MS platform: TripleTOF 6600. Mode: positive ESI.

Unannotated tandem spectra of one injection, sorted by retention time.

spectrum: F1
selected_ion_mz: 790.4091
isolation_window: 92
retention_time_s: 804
peaks:
  - [657.7557, 999]
  - [705.5765, 966]
  - [597.6549, 952]
  - [675.5065, 878]
  - [684.6202, 816]
  - [713.5829, 798]
  - [627.6516, 780]
  - [516.7066, 708]
  - [548.7130, 669]
  - [598.6441, 636]

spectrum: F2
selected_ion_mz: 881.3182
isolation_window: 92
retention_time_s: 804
peaks:
  - [720.6493, 999]
  - [764.5302, 686]
  - [702.6263, 531]
  - [696.6296, 504]
  - [782.7191, 480]
  - [748.5289, 470]
  - [715.5530, 460]
  - [654.7886, 440]
  - [630.5576, 431]
  - [778.8517, 426]

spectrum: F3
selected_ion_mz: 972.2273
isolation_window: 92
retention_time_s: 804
peaks:
  - [729.5090, 999]
  - [768.5504, 923]
  - [749.5445, 878]
  - [732.4821, 801]
  - [821.5000, 742]
  - [852.4874, 720]
  - [681.6855, 644]
  - [820.5413, 636]
  - [793.4861, 625]
  - [754.7548, 610]

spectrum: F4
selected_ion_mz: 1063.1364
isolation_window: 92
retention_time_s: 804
peaks:
  - [870.5253, 999]
  - [946.3835, 858]
  - [914.4985, 633]
  - [927.5293, 607]
  - [840.4462, 578]
  - [912.6283, 541]
  - [865.4651, 527]
  - [795.5683, 506]
  - [979.4289, 499]
  - [969.3128, 496]

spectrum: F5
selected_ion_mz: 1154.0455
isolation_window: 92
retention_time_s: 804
peaks:
  - [989.4440, 999]
  - [960.4189, 886]
  - [898.5431, 857]
  - [891.4504, 854]
  - [889.5980, 853]
  - [938.3948, 779]
  - [924.3904, 773]
  - [829.5076, 732]
  - [984.4672, 698]
  - [918.4925, 674]

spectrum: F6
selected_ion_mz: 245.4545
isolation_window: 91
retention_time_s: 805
peaks:
  - [269.9545, 999]
  - [271.9532, 978]
  - [223.0597, 402]
  - [182.9583, 308]
  - [223.9851, 256]
  - [279.1573, 241]
  - [239.0880, 200]
  - [214.9142, 199]
  - [273.9501, 197]
  - [217.1018, 194]

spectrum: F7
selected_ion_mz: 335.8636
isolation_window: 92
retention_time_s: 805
peaks:
  - [281.0467, 999]
  - [301.1375, 703]
  - [297.0782, 677]
  - [299.0647, 280]
  - [282.0490, 251]
  - [360.8854, 200]
  - [298.0783, 193]
  - [283.0449, 174]
  - [355.0623, 162]
  - [313.9016, 158]

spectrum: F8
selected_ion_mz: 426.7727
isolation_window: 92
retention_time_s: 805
peaks:
  - [445.7893, 999]
  - [449.7872, 940]
  - [441.7943, 719]
  - [430.8799, 699]
  - [399.3401, 629]
  - [443.7948, 477]
  - [392.8004, 445]
  - [425.2100, 436]
  - [393.2927, 431]
  - [404.7888, 415]

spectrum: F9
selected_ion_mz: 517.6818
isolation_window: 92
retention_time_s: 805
peaks:
  - [441.7957, 999]
  - [445.7917, 839]
  - [442.7974, 433]
  - [449.7858, 379]
  - [443.7962, 294]
  - [446.7917, 294]
  - [371.7905, 282]
  - [459.8058, 158]
  - [486.8161, 125]
  - [439.8012, 122]

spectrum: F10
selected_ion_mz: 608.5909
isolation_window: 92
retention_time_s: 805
peaks:
  - [355.0627, 999]
  - [470.7145, 586]
  - [554.7231, 545]
  - [500.7458, 418]
  - [531.7668, 415]
  - [214.9122, 415]
  - [615.1429, 415]
  - [544.7576, 405]
  - [356.0664, 400]
  - [288.9220, 394]

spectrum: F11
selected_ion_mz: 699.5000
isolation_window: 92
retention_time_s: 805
peaks:
  - [540.6930, 999]
  - [580.6951, 906]
  - [624.6674, 906]
  - [592.6645, 882]
  - [547.7162, 817]
  - [573.6241, 804]
  - [602.6737, 791]
  - [596.6545, 787]
  - [593.6684, 785]
  - [589.7529, 782]

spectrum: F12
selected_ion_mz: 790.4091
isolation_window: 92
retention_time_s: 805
peaks:
  - [686.5952, 999]
  - [674.5845, 928]
  - [635.6561, 841]
  - [288.9141, 770]
  - [727.5976, 739]
  - [628.6694, 657]
  - [652.6039, 609]
  - [642.6202, 604]
  - [713.0901, 573]
  - [709.6254, 571]

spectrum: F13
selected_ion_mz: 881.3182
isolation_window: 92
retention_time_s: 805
peaks:
  - [690.5907, 999]
  - [703.7770, 971]
  - [763.5792, 934]
  - [812.6404, 722]
  - [655.6390, 721]
  - [729.6108, 684]
  - [713.6753, 677]
  - [665.6533, 654]
  - [646.6548, 644]
  - [797.6149, 636]

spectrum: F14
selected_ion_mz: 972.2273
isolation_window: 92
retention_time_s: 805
peaks:
  - [922.4915, 999]
  - [755.5244, 872]
  - [672.6454, 761]
  - [838.6022, 680]
  - [676.6835, 611]
  - [630.6628, 590]
  - [688.5176, 555]
  - [828.6011, 541]
  - [807.6093, 534]
  - [883.4714, 524]

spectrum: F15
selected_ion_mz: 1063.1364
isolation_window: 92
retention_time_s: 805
peaks:
  - [855.4922, 999]
  - [811.6393, 757]
  - [849.4533, 608]
  - [788.4890, 533]
  - [879.5524, 506]
  - [866.5128, 503]
  - [867.4693, 503]
  - [848.5364, 498]
  - [838.5330, 495]
  - [818.4954, 489]

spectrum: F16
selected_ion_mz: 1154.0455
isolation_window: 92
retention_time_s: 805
peaks:
  - [978.4762, 999]
  - [1030.3081, 932]
  - [987.4033, 912]
  - [832.5446, 879]
  - [953.3253, 807]
  - [819.4519, 748]
  - [985.4351, 729]
  - [929.6404, 708]
  - [1005.3746, 690]
  - [856.5406, 680]

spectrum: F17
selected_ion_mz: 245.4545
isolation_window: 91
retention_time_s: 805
peaks:
  - [269.9558, 999]
  - [271.9527, 856]
  - [223.0594, 422]
  - [149.0200, 339]
  - [279.1557, 319]
  - [182.9590, 287]
  - [217.1034, 271]
  - [223.9856, 270]
  - [205.0818, 236]
  - [239.0856, 225]

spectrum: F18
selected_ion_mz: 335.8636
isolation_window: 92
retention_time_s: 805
peaks:
  - [281.0481, 999]
  - [297.0795, 638]
  - [301.1369, 564]
  - [282.0493, 281]
  - [298.0801, 224]
  - [299.0650, 219]
  - [283.0446, 198]
  - [360.8841, 180]
  - [313.9015, 139]
  - [302.1399, 126]

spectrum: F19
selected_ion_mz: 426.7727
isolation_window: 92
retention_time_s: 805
peaks:
  - [449.7854, 999]
  - [441.7985, 937]
  - [445.7939, 746]
  - [421.3216, 511]
  - [399.3417, 496]
  - [371.7938, 473]
  - [445.1199, 467]
  - [393.2877, 428]
  - [442.7958, 413]
  - [430.8826, 404]

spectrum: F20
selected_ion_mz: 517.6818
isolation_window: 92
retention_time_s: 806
peaks:
  - [441.7984, 999]
  - [445.7927, 883]
  - [442.7985, 413]
  - [449.7853, 321]
  - [443.7989, 287]
  - [446.7939, 267]
  - [371.7933, 243]
  - [459.8076, 182]
  - [482.8258, 167]
  - [439.8021, 157]

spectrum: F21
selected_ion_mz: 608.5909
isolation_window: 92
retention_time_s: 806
peaks:
  - [355.0607, 999]
  - [521.6729, 921]
  - [528.6857, 779]
  - [484.7771, 675]
  - [441.8018, 542]
  - [522.7239, 535]
  - [567.6996, 519]
  - [502.7121, 488]
  - [541.6694, 488]
  - [497.7289, 468]

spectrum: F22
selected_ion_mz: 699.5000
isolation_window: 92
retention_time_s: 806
peaks:
  - [641.6591, 999]
  - [584.7014, 892]
  - [563.6382, 876]
  - [580.6681, 859]
  - [555.8419, 810]
  - [525.6595, 759]
  - [597.6738, 746]
  - [593.6697, 744]
  - [576.6248, 733]
  - [633.6721, 704]

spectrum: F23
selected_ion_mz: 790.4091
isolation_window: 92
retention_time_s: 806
peaks:
  - [728.5305, 999]
  - [288.9207, 876]
  - [694.6396, 836]
  - [646.6396, 807]
  - [591.6680, 804]
  - [628.6409, 663]
  - [664.6184, 647]
  - [597.6423, 646]
  - [705.4574, 632]
  - [689.6861, 625]

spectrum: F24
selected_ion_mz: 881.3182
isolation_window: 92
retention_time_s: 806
peaks:
  - [679.6023, 999]
  - [755.6229, 940]
  - [686.6841, 861]
  - [922.0332, 748]
  - [802.5715, 698]
  - [766.5570, 682]
  - [751.4099, 675]
  - [681.6766, 643]
  - [674.6584, 640]
  - [750.7114, 600]

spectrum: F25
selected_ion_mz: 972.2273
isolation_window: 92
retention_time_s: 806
peaks:
  - [813.5179, 999]
  - [741.5526, 716]
  - [814.5076, 600]
  - [716.6332, 562]
  - [918.5718, 558]
  - [880.4465, 546]
  - [801.6600, 520]
  - [835.5306, 506]
  - [808.4976, 498]
  - [778.5699, 489]

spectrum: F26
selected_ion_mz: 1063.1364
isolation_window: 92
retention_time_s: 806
peaks:
  - [872.4120, 999]
  - [805.5204, 704]
  - [960.3640, 699]
  - [829.5020, 649]
  - [979.4507, 635]
  - [971.4328, 633]
  - [912.6923, 613]
  - [838.5029, 588]
  - [839.5430, 588]
  - [986.4097, 566]

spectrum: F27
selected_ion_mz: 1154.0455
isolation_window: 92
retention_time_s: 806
peaks:
  - [881.5409, 999]
  - [870.5762, 869]
  - [944.4041, 861]
  - [921.4505, 809]
  - [1001.4714, 799]
  - [948.4446, 777]
  - [932.3948, 771]
  - [923.4910, 767]
  - [896.3929, 756]
  - [860.4117, 740]

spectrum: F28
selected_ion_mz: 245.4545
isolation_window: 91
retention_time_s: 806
peaks:
  - [269.9552, 999]
  - [271.9534, 876]
  - [223.0610, 463]
  - [279.1558, 393]
  - [182.9579, 366]
  - [223.9856, 276]
  - [149.0203, 273]
  - [217.1042, 222]
  - [205.0837, 216]
  - [273.9513, 211]

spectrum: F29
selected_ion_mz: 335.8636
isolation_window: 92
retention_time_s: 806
peaks:
  - [281.0473, 999]
  - [297.0791, 612]
  - [301.1377, 602]
  - [299.0695, 307]
  - [282.0497, 288]
  - [298.0798, 173]
  - [283.0455, 165]
  - [313.9008, 157]
  - [360.8837, 152]
  - [358.8884, 123]

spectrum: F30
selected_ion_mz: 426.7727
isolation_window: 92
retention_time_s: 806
peaks:
  - [421.3237, 999]
  - [449.7896, 930]
  - [441.8011, 763]
  - [371.7935, 678]
  - [445.7951, 653]
  - [413.7978, 452]
  - [450.7896, 449]
  - [419.2376, 402]
  - [447.7959, 401]
  - [404.7903, 393]

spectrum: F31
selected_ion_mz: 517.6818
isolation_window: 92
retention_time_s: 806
peaks:
  - [445.7915, 999]
  - [441.7983, 939]
  - [442.7989, 406]
  - [443.7985, 367]
  - [449.7863, 337]
  - [446.7916, 309]
  - [371.7932, 303]
  - [463.8017, 181]
  - [459.8081, 179]
  - [439.8018, 164]

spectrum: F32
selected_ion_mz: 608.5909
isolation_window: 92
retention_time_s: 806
peaks:
  - [533.6967, 999]
  - [355.0611, 850]
  - [544.6980, 849]
  - [527.7404, 722]
  - [500.8376, 682]
  - [461.8010, 655]
  - [522.7048, 652]
  - [509.6315, 621]
  - [506.9868, 619]
  - [489.7382, 609]

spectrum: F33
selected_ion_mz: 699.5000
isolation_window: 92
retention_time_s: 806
peaks:
  - [616.7769, 999]
  - [623.5612, 976]
  - [538.7341, 907]
  - [583.5873, 833]
  - [592.6490, 811]
  - [571.7648, 742]
  - [597.6900, 731]
  - [664.6105, 711]
  - [566.6487, 684]
  - [600.6815, 676]

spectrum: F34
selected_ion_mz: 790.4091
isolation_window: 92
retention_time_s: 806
peaks:
  - [654.6265, 999]
  - [641.7194, 946]
  - [699.5544, 898]
  - [626.6441, 893]
  - [652.6949, 867]
  - [642.6376, 860]
  - [612.6769, 840]
  - [716.6588, 818]
  - [672.0096, 792]
  - [667.6069, 790]

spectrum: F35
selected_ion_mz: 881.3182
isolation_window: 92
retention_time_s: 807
peaks:
  - [755.5449, 999]
  - [696.5604, 959]
  - [730.5792, 859]
  - [764.5090, 838]
  - [810.4771, 776]
  - [794.6505, 768]
  - [638.6103, 765]
  - [741.7406, 742]
  - [693.6782, 718]
  - [678.6409, 710]

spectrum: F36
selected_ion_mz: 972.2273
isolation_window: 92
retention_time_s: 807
peaks:
  - [839.5131, 999]
  - [828.5530, 878]
  - [811.4736, 869]
  - [818.5674, 835]
  - [862.4624, 740]
  - [873.5206, 705]
  - [769.5895, 662]
  - [944.4480, 652]
  - [910.5030, 640]
  - [776.6393, 628]

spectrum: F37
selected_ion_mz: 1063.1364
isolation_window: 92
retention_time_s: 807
peaks:
  - [958.4632, 999]
  - [815.4744, 790]
  - [874.3987, 750]
  - [870.5686, 714]
  - [895.5193, 690]
  - [872.4003, 681]
  - [836.2509, 666]
  - [820.3624, 660]
  - [866.4733, 611]
  - [816.5444, 593]

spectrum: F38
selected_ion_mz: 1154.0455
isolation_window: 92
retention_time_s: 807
peaks:
  - [945.5309, 999]
  - [871.4051, 533]
  - [865.6149, 531]
  - [983.4816, 509]
  - [939.3340, 498]
  - [929.3726, 440]
  - [896.4714, 432]
  - [930.5482, 385]
  - [1018.4061, 346]
  - [744.5737, 345]

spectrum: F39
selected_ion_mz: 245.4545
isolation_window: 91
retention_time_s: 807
peaks:
  - [269.9555, 999]
  - [271.9530, 890]
  - [223.0605, 413]
  - [279.1569, 357]
  - [182.9587, 318]
  - [223.9856, 271]
  - [217.1036, 222]
  - [273.9512, 208]
  - [149.0197, 198]
  - [239.0876, 182]

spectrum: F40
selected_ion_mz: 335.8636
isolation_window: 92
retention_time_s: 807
peaks:
  - [281.0481, 999]
  - [297.0789, 756]
  - [301.1376, 666]
  - [282.0483, 243]
  - [298.0792, 235]
  - [299.0659, 212]
  - [313.9003, 179]
  - [283.0448, 177]
  - [360.8849, 171]
  - [358.8861, 129]

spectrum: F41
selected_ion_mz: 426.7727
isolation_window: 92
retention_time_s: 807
peaks:
  - [449.7895, 999]
  - [421.3239, 696]
  - [445.7869, 546]
  - [441.7975, 513]
  - [371.7930, 499]
  - [401.2263, 470]
  - [428.8873, 457]
  - [399.3430, 448]
  - [214.9166, 441]
  - [341.0107, 419]

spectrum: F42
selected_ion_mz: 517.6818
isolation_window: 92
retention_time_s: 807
peaks:
  - [441.7943, 999]
  - [445.7926, 888]
  - [449.7859, 377]
  - [446.7895, 334]
  - [442.7981, 307]
  - [443.7985, 286]
  - [371.7933, 233]
  - [482.8231, 233]
  - [459.8088, 198]
  - [447.7936, 170]

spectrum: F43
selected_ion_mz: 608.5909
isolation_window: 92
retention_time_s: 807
peaks:
  - [355.0587, 999]
  - [570.7670, 536]
  - [482.7049, 522]
  - [447.7192, 475]
  - [462.7911, 454]
  - [552.7010, 434]
  - [214.9150, 426]
  - [615.1360, 409]
  - [471.8258, 401]
  - [534.7863, 397]

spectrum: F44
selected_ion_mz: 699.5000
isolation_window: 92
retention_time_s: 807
peaks:
  - [554.7236, 999]
  - [563.6870, 906]
  - [507.6614, 812]
  - [690.1738, 752]
  - [658.5751, 735]
  - [646.5641, 728]
  - [578.6637, 714]
  - [598.6578, 700]
  - [645.6477, 700]
  - [555.6663, 650]

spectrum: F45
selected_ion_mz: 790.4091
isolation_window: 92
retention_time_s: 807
peaks:
  - [663.6267, 999]
  - [598.6685, 765]
  - [703.6385, 763]
  - [600.6287, 736]
  - [586.6552, 667]
  - [701.7723, 663]
  - [653.5479, 639]
  - [693.5104, 593]
  - [552.7053, 588]
  - [655.6396, 577]

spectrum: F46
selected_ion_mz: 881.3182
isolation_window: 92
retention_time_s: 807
peaks:
  - [751.6703, 999]
  - [758.5671, 860]
  - [736.6036, 848]
  - [721.5897, 839]
  - [719.5983, 768]
  - [288.9221, 708]
  - [708.6450, 693]
  - [707.5544, 692]
  - [670.5746, 674]
  - [766.1011, 648]

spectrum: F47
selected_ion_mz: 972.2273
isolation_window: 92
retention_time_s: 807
peaks:
  - [702.6115, 999]
  - [714.5219, 693]
  - [770.5379, 686]
  - [820.4372, 675]
  - [894.3789, 634]
  - [871.4791, 626]
  - [778.5865, 592]
  - [949.5068, 580]
  - [738.6289, 576]
  - [716.0409, 567]

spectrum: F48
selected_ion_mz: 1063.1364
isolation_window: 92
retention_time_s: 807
peaks:
  - [818.5919, 999]
  - [796.5107, 985]
  - [974.7808, 872]
  - [757.2294, 865]
  - [952.4159, 862]
  - [941.4101, 857]
  - [833.5729, 806]
  - [801.4867, 791]
  - [879.4437, 777]
  - [877.5372, 776]

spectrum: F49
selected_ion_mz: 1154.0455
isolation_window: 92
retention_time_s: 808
peaks:
  - [940.4128, 999]
  - [911.5799, 918]
  - [909.4508, 720]
  - [948.4974, 702]
  - [1029.5375, 697]
  - [1045.5056, 632]
  - [932.5809, 630]
  - [961.5501, 606]
  - [982.3452, 579]
  - [990.3733, 547]

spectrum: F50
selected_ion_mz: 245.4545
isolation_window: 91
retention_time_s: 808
peaks:
  - [269.9557, 999]
  - [271.9533, 957]
  - [182.9588, 379]
  - [223.0599, 342]
  - [223.9860, 297]
  - [149.0203, 250]
  - [281.0486, 210]
  - [279.1563, 199]
  - [239.0874, 195]
  - [214.9151, 192]

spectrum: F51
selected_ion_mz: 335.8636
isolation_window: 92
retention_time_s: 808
peaks:
  - [281.0480, 999]
  - [297.0815, 770]
  - [301.1373, 651]
  - [282.0474, 225]
  - [299.0714, 224]
  - [298.0809, 216]
  - [313.9031, 188]
  - [360.8839, 172]
  - [283.0461, 162]
  - [308.0867, 157]

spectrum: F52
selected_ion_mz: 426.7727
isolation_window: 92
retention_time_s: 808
peaks:
  - [441.7944, 999]
  - [449.7887, 843]
  - [371.7903, 679]
  - [445.7920, 604]
  - [442.8002, 483]
  - [214.9153, 398]
  - [393.2942, 383]
  - [411.2630, 380]
  - [383.2186, 376]
  - [367.7982, 359]

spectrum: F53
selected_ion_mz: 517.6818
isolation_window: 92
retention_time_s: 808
peaks:
  - [441.7969, 999]
  - [445.7938, 824]
  - [442.7982, 372]
  - [443.7960, 330]
  - [449.7862, 307]
  - [446.7942, 257]
  - [371.7925, 227]
  - [459.8094, 148]
  - [439.8020, 146]
  - [463.8013, 137]

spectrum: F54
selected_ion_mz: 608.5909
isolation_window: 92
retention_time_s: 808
peaks:
  - [355.0664, 999]
  - [530.7264, 444]
  - [528.7296, 388]
  - [615.1471, 347]
  - [516.7634, 329]
  - [552.7205, 329]
  - [392.8228, 325]
  - [607.2617, 321]
  - [473.7029, 304]
  - [513.7286, 295]

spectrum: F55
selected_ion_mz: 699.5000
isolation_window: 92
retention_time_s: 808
peaks:
  - [616.5421, 999]
  - [609.7072, 994]
  - [619.7014, 968]
  - [566.6828, 958]
  - [548.6427, 911]
  - [586.7287, 910]
  - [561.6992, 795]
  - [594.6599, 785]
  - [574.6001, 772]
  - [518.7286, 763]

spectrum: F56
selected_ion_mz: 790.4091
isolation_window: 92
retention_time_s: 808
peaks:
  - [660.6293, 999]
  - [708.6458, 808]
  - [629.6810, 793]
  - [637.6808, 736]
  - [763.4332, 671]
  - [723.5428, 654]
  - [684.6536, 636]
  - [682.7030, 635]
  - [661.5553, 625]
  - [593.6735, 621]

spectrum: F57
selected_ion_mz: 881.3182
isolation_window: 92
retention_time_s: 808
peaks:
  - [715.6082, 999]
  - [747.5720, 733]
  - [689.5542, 679]
  - [764.5706, 636]
  - [749.4855, 629]
  - [690.6373, 503]
  - [776.4799, 480]
  - [758.5606, 475]
  - [751.6138, 472]
  - [806.4963, 435]

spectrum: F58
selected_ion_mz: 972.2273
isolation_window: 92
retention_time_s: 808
peaks:
  - [882.5139, 999]
  - [805.5219, 881]
  - [829.4688, 745]
  - [823.5176, 742]
  - [851.5700, 717]
  - [888.7977, 694]
  - [646.6907, 592]
  - [818.5096, 592]
  - [776.3879, 577]
  - [798.5375, 548]

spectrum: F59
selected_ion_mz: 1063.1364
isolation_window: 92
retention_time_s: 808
peaks:
  - [835.5573, 999]
  - [835.5103, 888]
  - [981.3890, 722]
  - [917.4495, 698]
  - [860.5562, 676]
  - [910.5213, 618]
  - [890.4794, 611]
  - [880.5208, 608]
  - [831.4700, 591]
  - [802.5966, 580]

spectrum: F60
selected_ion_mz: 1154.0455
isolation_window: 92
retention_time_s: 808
peaks:
  - [1024.4272, 999]
  - [963.5762, 969]
  - [964.4279, 895]
  - [1064.4679, 783]
  - [226.9469, 759]
  - [934.3589, 734]
  - [885.4235, 679]
  - [971.4493, 674]
  - [924.5201, 657]
  - [860.4644, 634]

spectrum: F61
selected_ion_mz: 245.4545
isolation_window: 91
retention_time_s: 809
peaks:
  - [269.9550, 999]
  - [271.9527, 881]
  - [223.0600, 461]
  - [182.9589, 338]
  - [223.9847, 298]
  - [279.1556, 274]
  - [149.0203, 263]
  - [281.0465, 193]
  - [217.1040, 190]
  - [214.9147, 169]

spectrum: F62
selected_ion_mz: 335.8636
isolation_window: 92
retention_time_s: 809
peaks:
  - [281.0472, 999]
  - [297.0774, 659]
  - [301.1365, 481]
  - [282.0462, 300]
  - [299.0637, 269]
  - [298.0777, 185]
  - [360.8847, 174]
  - [283.0452, 170]
  - [342.3666, 146]
  - [365.3104, 128]

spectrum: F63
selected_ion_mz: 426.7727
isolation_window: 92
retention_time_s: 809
peaks:
  - [449.7815, 999]
  - [441.7969, 969]
  - [445.7949, 727]
  - [371.7928, 579]
  - [404.7838, 512]
  - [447.7976, 460]
  - [393.2939, 458]
  - [430.8881, 443]
  - [255.1964, 440]
  - [421.3249, 406]

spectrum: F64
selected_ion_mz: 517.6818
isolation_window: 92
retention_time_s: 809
peaks:
  - [441.7961, 999]
  - [445.7928, 880]
  - [442.7957, 374]
  - [443.7970, 356]
  - [449.7881, 352]
  - [446.7888, 314]
  - [371.7896, 313]
  - [447.7885, 179]
  - [459.8107, 176]
  - [482.8268, 168]

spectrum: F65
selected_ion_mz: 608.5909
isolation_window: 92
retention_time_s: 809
peaks:
  - [355.0650, 999]
  - [487.7354, 679]
  - [555.7657, 667]
  - [512.8188, 640]
  - [356.0642, 580]
  - [493.7134, 573]
  - [501.7772, 559]
  - [563.7250, 513]
  - [609.2318, 493]
  - [559.1744, 492]

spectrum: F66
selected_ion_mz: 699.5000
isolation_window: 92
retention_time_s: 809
peaks:
  - [562.7562, 999]
  - [610.6093, 906]
  - [520.6854, 837]
  - [601.5896, 799]
  - [589.6371, 792]
  - [576.6035, 783]
  - [624.7943, 747]
  - [599.6943, 732]
  - [598.7355, 731]
  - [561.7602, 708]

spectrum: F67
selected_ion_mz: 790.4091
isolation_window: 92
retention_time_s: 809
peaks:
  - [593.6552, 999]
  - [655.6471, 975]
  - [701.5884, 970]
  - [528.2562, 875]
  - [674.6132, 837]
  - [672.6123, 836]
  - [743.5784, 799]
  - [625.6030, 769]
  - [719.6641, 746]
  - [636.6731, 739]

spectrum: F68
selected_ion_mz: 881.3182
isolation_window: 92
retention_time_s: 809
peaks:
  - [752.6359, 999]
  - [695.6312, 795]
  - [792.5623, 707]
  - [621.6960, 658]
  - [790.5314, 636]
  - [701.6044, 599]
  - [772.5613, 593]
  - [795.4531, 567]
  - [786.6487, 563]
  - [780.6004, 561]

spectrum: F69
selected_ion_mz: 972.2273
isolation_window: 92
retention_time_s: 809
peaks:
  - [810.5276, 999]
  - [730.6243, 802]
  - [743.6644, 773]
  - [819.5507, 773]
  - [817.5558, 772]
  - [731.5908, 730]
  - [812.5164, 693]
  - [801.5292, 650]
  - [828.5116, 621]
  - [804.6489, 613]

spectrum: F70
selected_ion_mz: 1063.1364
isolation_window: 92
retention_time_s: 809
peaks:
  - [810.5114, 999]
  - [849.4532, 985]
  - [737.6811, 636]
  - [859.5543, 610]
  - [858.5417, 609]
  - [934.6444, 596]
  - [860.4130, 572]
  - [837.5881, 564]
  - [801.4989, 552]
  - [892.5593, 543]

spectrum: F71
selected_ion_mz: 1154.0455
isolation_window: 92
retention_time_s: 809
peaks:
  - [879.4442, 999]
  - [1026.3473, 817]
  - [998.4401, 576]
  - [925.4619, 554]
  - [899.5209, 546]
  - [972.5022, 511]
  - [1040.3082, 470]
  - [1007.4375, 462]
  - [895.4042, 436]
  - [817.5056, 390]

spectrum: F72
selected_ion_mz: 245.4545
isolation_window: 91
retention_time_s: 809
peaks:
  - [269.9557, 999]
  - [271.9523, 788]
  - [223.0600, 397]
  - [279.1547, 330]
  - [182.9586, 321]
  - [223.9848, 251]
  - [149.0196, 242]
  - [214.9132, 220]
  - [273.9500, 201]
  - [205.0827, 201]

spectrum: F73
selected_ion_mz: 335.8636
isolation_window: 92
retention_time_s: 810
peaks:
  - [281.0475, 999]
  - [297.0785, 679]
  - [301.1379, 557]
  - [342.3678, 298]
  - [282.0498, 282]
  - [299.0656, 246]
  - [313.9020, 220]
  - [360.8849, 207]
  - [358.8864, 173]
  - [298.0811, 169]

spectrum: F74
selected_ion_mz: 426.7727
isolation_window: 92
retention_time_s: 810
peaks:
  - [441.8014, 999]
  - [445.7972, 848]
  - [449.7825, 836]
  - [371.7874, 646]
  - [365.3095, 559]
  - [367.8024, 456]
  - [255.1950, 449]
  - [421.3235, 448]
  - [404.7874, 425]
  - [399.3382, 410]

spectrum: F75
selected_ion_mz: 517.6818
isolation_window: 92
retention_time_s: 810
peaks:
  - [445.7930, 999]
  - [441.7986, 971]
  - [442.7970, 414]
  - [449.7874, 368]
  - [443.7974, 328]
  - [446.7947, 326]
  - [371.7907, 322]
  - [447.7889, 176]
  - [459.8048, 175]
  - [482.8260, 154]

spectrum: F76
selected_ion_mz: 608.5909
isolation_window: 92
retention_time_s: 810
peaks:
  - [355.0667, 999]
  - [548.7773, 759]
  - [498.7371, 759]
  - [507.6779, 644]
  - [476.7160, 640]
  - [499.7350, 587]
  - [214.9175, 555]
  - [551.8177, 508]
  - [531.7401, 499]
  - [550.6323, 489]

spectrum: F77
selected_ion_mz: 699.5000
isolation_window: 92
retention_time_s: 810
peaks:
  - [573.6805, 999]
  - [651.6376, 974]
  - [598.6468, 904]
  - [634.6624, 840]
  - [579.6685, 746]
  - [585.7393, 721]
  - [496.7100, 717]
  - [597.6562, 699]
  - [288.9194, 648]
  - [558.6730, 619]

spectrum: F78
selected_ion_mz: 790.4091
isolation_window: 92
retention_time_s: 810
peaks:
  - [738.6139, 999]
  - [664.6339, 910]
  - [585.6429, 854]
  - [651.6394, 826]
  - [665.6156, 759]
  - [745.6425, 723]
  - [598.5854, 719]
  - [593.6889, 717]
  - [717.6423, 709]
  - [715.6748, 708]

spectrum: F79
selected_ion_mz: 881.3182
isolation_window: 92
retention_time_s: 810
peaks:
  - [779.5833, 999]
  - [708.6384, 879]
  - [819.5676, 709]
  - [772.0992, 688]
  - [765.5922, 685]
  - [761.5253, 683]
  - [735.6132, 672]
  - [678.5848, 645]
  - [665.6416, 639]
  - [645.6162, 629]

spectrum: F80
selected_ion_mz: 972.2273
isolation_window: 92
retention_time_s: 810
peaks:
  - [862.5791, 999]
  - [772.6903, 832]
  - [814.4587, 777]
  - [872.4474, 723]
  - [779.5406, 722]
  - [704.6413, 686]
  - [785.5816, 686]
  - [781.5836, 685]
  - [777.6242, 683]
  - [954.5856, 673]

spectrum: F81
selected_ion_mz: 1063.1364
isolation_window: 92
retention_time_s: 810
peaks:
  - [935.4412, 999]
  - [798.5753, 677]
  - [981.5167, 614]
  - [792.4456, 613]
  - [736.5701, 532]
  - [921.5240, 529]
  - [847.4775, 507]
  - [830.5592, 502]
  - [821.4816, 499]
  - [799.6392, 493]

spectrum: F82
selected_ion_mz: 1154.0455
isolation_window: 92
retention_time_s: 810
peaks:
  - [862.4265, 999]
  - [976.3931, 978]
  - [1001.3979, 861]
  - [938.3771, 834]
  - [774.4994, 833]
  - [1000.5004, 775]
  - [1014.4012, 694]
  - [1017.5280, 651]
  - [869.5349, 602]
  - [985.3835, 598]

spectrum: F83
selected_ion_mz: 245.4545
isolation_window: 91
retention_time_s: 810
peaks:
  - [269.9537, 999]
  - [271.9518, 991]
  - [223.0596, 415]
  - [223.9864, 352]
  - [182.9583, 338]
  - [279.1540, 261]
  - [273.9500, 215]
  - [149.0206, 206]
  - [239.0864, 183]
  - [217.1039, 182]

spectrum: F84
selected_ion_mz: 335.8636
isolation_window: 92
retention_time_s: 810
peaks:
  - [281.0471, 999]
  - [297.0777, 729]
  - [301.1379, 683]
  - [342.3683, 365]
  - [299.0661, 291]
  - [282.0479, 255]
  - [360.8845, 215]
  - [298.0790, 190]
  - [313.9026, 183]
  - [365.3085, 181]

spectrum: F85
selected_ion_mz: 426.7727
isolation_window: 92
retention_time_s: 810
peaks:
  - [449.7888, 999]
  - [441.7968, 960]
  - [445.7901, 728]
  - [393.2906, 483]
  - [404.7905, 392]
  - [430.8849, 370]
  - [392.8115, 366]
  - [421.3220, 347]
  - [365.3130, 342]
  - [429.0795, 327]

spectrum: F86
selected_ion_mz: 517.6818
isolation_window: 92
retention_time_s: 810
peaks:
  - [441.7954, 999]
  - [445.7906, 900]
  - [442.7953, 359]
  - [449.7861, 319]
  - [443.7952, 305]
  - [371.7899, 285]
  - [446.7899, 274]
  - [482.8231, 179]
  - [459.8054, 163]
  - [447.7906, 133]

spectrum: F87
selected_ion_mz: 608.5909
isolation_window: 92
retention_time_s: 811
peaks:
  - [355.0655, 999]
  - [582.7388, 600]
  - [483.8424, 495]
  - [579.8793, 442]
  - [442.7924, 436]
  - [607.2503, 379]
  - [443.7980, 374]
  - [495.6595, 369]
  - [535.7445, 356]
  - [494.8281, 355]

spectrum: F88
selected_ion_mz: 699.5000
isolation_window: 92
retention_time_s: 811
peaks:
  - [610.6371, 999]
  - [614.6783, 873]
  - [660.6185, 872]
  - [611.5712, 839]
  - [516.7755, 830]
  - [623.6834, 781]
  - [551.6580, 766]
  - [550.7437, 735]
  - [533.7399, 723]
  - [624.6118, 717]

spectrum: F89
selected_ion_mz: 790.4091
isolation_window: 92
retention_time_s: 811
peaks:
  - [725.5803, 999]
  - [660.6338, 834]
  - [652.6408, 770]
  - [650.6721, 769]
  - [706.6006, 739]
  - [676.6708, 723]
  - [637.5950, 615]
  - [700.5771, 614]
  - [655.6824, 594]
  - [649.6068, 591]

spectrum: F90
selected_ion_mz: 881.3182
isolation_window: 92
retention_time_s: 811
peaks:
  - [662.7409, 999]
  - [714.5446, 726]
  - [740.5982, 660]
  - [739.5450, 633]
  - [680.6471, 633]
  - [718.5444, 624]
  - [733.4971, 604]
  - [709.7138, 517]
  - [688.5410, 509]
  - [803.6594, 495]

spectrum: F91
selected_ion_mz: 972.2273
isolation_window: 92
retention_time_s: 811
peaks:
  - [786.5523, 999]
  - [811.6729, 627]
  - [785.5601, 587]
  - [779.6080, 585]
  - [926.5377, 574]
  - [744.6626, 572]
  - [717.5817, 561]
  - [952.5842, 518]
  - [730.7781, 510]
  - [851.4663, 489]

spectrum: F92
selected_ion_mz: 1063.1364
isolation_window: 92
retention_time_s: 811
peaks:
  - [763.6332, 999]
  - [741.6509, 909]
  - [846.8685, 809]
  - [940.3260, 767]
  - [928.6005, 763]
  - [879.4489, 742]
  - [862.6195, 735]
  - [861.4432, 735]
  - [809.4985, 712]
  - [804.5753, 710]

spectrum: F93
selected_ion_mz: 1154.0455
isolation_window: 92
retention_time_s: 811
peaks:
  - [830.5674, 999]
  - [1008.5203, 777]
  - [893.3822, 701]
  - [933.4934, 654]
  - [834.5850, 619]
  - [991.4565, 578]
  - [927.3696, 559]
  - [887.6237, 547]
  - [1037.3977, 525]
  - [995.4891, 515]

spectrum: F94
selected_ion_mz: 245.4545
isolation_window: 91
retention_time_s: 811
peaks:
  - [269.9539, 999]
  - [271.9521, 792]
  - [223.9842, 326]
  - [182.9582, 296]
  - [223.0604, 280]
  - [279.1564, 203]
  - [217.1043, 188]
  - [281.0500, 187]
  - [214.9157, 186]
  - [149.0210, 173]

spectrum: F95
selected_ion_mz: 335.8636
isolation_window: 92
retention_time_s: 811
peaks:
  - [281.0475, 999]
  - [297.0782, 702]
  - [301.1359, 655]
  - [342.3685, 317]
  - [282.0497, 274]
  - [298.0810, 203]
  - [360.8838, 187]
  - [365.3109, 169]
  - [299.0607, 169]
  - [358.8859, 160]

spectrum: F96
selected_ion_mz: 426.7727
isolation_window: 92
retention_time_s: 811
peaks:
  - [441.7955, 999]
  - [449.7838, 992]
  - [445.7917, 756]
  - [442.7971, 503]
  - [371.7871, 501]
  - [393.2897, 429]
  - [255.1913, 406]
  - [413.8030, 400]
  - [367.7966, 388]
  - [357.8105, 373]

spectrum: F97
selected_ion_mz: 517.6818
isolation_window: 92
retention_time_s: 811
peaks:
  - [441.7956, 999]
  - [445.7926, 928]
  - [442.7966, 426]
  - [449.7871, 367]
  - [443.7993, 308]
  - [446.7926, 277]
  - [371.7894, 272]
  - [459.8064, 189]
  - [447.7913, 178]
  - [482.8245, 171]

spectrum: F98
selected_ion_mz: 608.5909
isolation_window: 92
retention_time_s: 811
peaks:
  - [355.0638, 999]
  - [477.7275, 937]
  - [500.7189, 895]
  - [548.6512, 759]
  - [527.2078, 743]
  - [540.7263, 709]
  - [559.6736, 699]
  - [520.7134, 696]
  - [555.7357, 674]
  - [566.6919, 658]

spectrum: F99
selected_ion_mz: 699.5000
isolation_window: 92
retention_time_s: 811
peaks:
  - [607.5750, 999]
  - [573.6902, 940]
  - [641.5735, 898]
  - [653.7512, 874]
  - [341.0145, 819]
  - [557.6641, 778]
  - [551.7103, 774]
  - [545.7209, 769]
  - [582.6731, 764]
  - [571.7729, 727]

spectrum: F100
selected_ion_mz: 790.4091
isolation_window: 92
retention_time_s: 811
peaks:
  - [633.0712, 999]
  - [678.6724, 960]
  - [566.7418, 878]
  - [770.6100, 787]
  - [623.5945, 779]
  - [742.5587, 773]
  - [418.8546, 755]
  - [663.5893, 731]
  - [620.6942, 706]
  - [619.6100, 706]
